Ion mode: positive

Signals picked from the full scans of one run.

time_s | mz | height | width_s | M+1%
910 | 548.483 | 4.3e1 | 3 | -
910 | 678.427 | 4.1e1 | 6 | -
910 | 588.508 | 2.9e1 | 5 | -
910 | 559.357 | 2.8e1 | 3 | -
910 | 256.903 | 2.5e1 | 3 | -
910 | 614.514 | 2.2e1 | 4 | -
910 | 575.488 | 1.9e1 | 5 | -
910 | 561.500 | 1.7e1 | 7 | -
910 | 186.981 | 7.3e1 | 24 | -
910 | 550.491 | 4.1e1 | 6 | -
910 | 518.438 | 2.4e1 | 10 | -
910 | 616.373 | 2.3e1 | 7 | -
910 | 154.967 | 2.1e1 | 5 | -
910 | 658.576 | 1.8e1 | 4 | -
911 | 524.486 | 4.5e1 | 9 | -
911 | 505.228 | 4.5e1 | 6 | -
911 | 512.488 | 3.9e1 | 8 | -
911 | 543.165 | 3.0e1 | 8 | -
911 | 100.962 | 2.5e1 | 12 | -
911 | 567.516 | 2.1e1 | 6 | -
911 | 831.448 | 1.9e1 | 6 | -
911 | 467.254 | 4.0e1 | 4 | -
911 | 574.490 | 3.4e1 | 5 | -
911 | 496.446 | 3.3e1 | 2 | -
911 | 600.372 | 3.3e1 | 8 | 56
911 | 539.154 | 2.6e1 | 5 | -
911 | 676.622 | 2.5e1 | 4 | -
912 | 243.882 | 8.0e1 | 13 | -
912 | 245.877 | 4.1e1 | 8 | -
912 | 560.473 | 3.6e1 | 6 | -
912 | 537.488 | 3.4e1 | 6 | -
912 | 494.436 | 3.1e1 | 6 | -
912 | 510.355 | 2.5e1 | 4 | -
912 | 354.914 | 2.1e1 | 5 | -
912 | 492.416 | 1.8e1 | 7 | -
912 | 515.324 | 5.2e1 | 10 | -
912 | 871.434 | 4.2e1 | 7 | -
912 | 245.872 | 3.6e1 | 9 | -
912 | 146.985 | 2.1e1 | 7 | -
912 | 677.427 | 2.0e1 | 4 | -
912 | 514.503 | 1.7e1 | 4 | -
912 | 504.434 | 1.6e1 | 5 | -
913 | 453.764 | 3.7e1 | 5 | -
913 | 142.994 | 3.5e1 | 8 | -
913 | 117.967 | 2.9e1 | 8 | -
913 | 114.019 | 2.8e1 | 24 | -
913 | 480.427 | 2.2e1 | 7 | -
913 | 591.517 | 2.2e1 | 6 | -
913 | 518.429 | 1.9e1 | 3 | -
913 | 603.358 | 1.7e1 | 4 | -
913 | 648.588 | 3.4e1 | 6 | -
913 | 535.468 | 2.6e1 | 6 | -
913 | 530.448 | 1.6e1 | 6 | -
913 | 927.159 | 1.4e1 | 4 | -
914 | 498.462 | 3.0e1 | 10 | -
914 | 532.454 | 2.9e1 | 4 | -
914 | 628.513 | 2.4e1 | 4 | -
914 | 579.524 | 2.1e1 | 7 | -
914 | 472.294 | 1.8e1 | 3 | -
914 | 607.191 | 1.7e1 | 6 | -
914 | 824.487 | 5.5e1 | 6 | -
914 | 566.527 | 4.0e1 | 9 | -
914 | 582.554 | 3.7e1 | 6 | -
914 | 634.576 | 3.5e1 | 5 | -
914 | 563.496 | 2.5e1 | 4 | -
914 | 484.453 | 2.0e1 | 5 | -
915 | 590.528 | 4.7e1 | 6 | -
915 | 580.542 | 4.7e1 | 10 | -
915 | 223.987 | 4.3e1 | 4 | -
915 | 113.967 | 3.7e1 | 17 | -
915 | 586.483 | 2.5e1 | 5 | -
915 | 638.610 | 2.4e1 | 4 | -
915 | 599.361 | 2.3e1 | 4 | -
915 | 470.448 | 1.9e1 | 7 | -
915 | 575.497 | 1.5e1 | 5 | -
915 | 265.104 | 1.5e1 | 4 | -
915 | 505.212 | 3.8e1 | 6 | -
915 | 662.612 | 3.5e1 | 10 | -
915 | 664.627 | 3.0e1 | 3 | -
915 | 565.505 | 2.5e1 | 3 | -
915 | 593.546 | 2.4e1 | 7 | -
915 | 549.493 | 2.3e1 | 3 | -
915 | 244.885 | 1.5e1 | 5 | -
915 | 483.445 | 1.4e1 | 5 | -
916 | 512.481 | 3.9e1 | 6 | -
916 | 650.611 | 3.4e1 | 9 | -
916 | 541.166 | 3.2e1 | 4 | -
916 | 553.510 | 2.7e1 | 3 | -
916 | 272.116 | 2.4e1 | 4 | -
916 | 612.593 | 1.7e1 | 3 | -
916 | 182.964 | 7.4e1 | 11 | -
916 | 471.299 | 6.2e1 | 10 | -
916 | 522.470 | 4.9e1 | 4 | -
916 | 534.469 | 4.5e1 | 19 | -
916 | 608.573 | 4.2e1 | 6 | -
916 | 103.965 | 2.2e1 | 5 | -
916 | 518.438 | 1.8e1 | 3 | -
917 | 562.497 | 5.4e1 | 12 | -
917 | 608.563 | 5.0e1 | 11 | -
917 | 618.549 | 4.5e1 | 5 | -
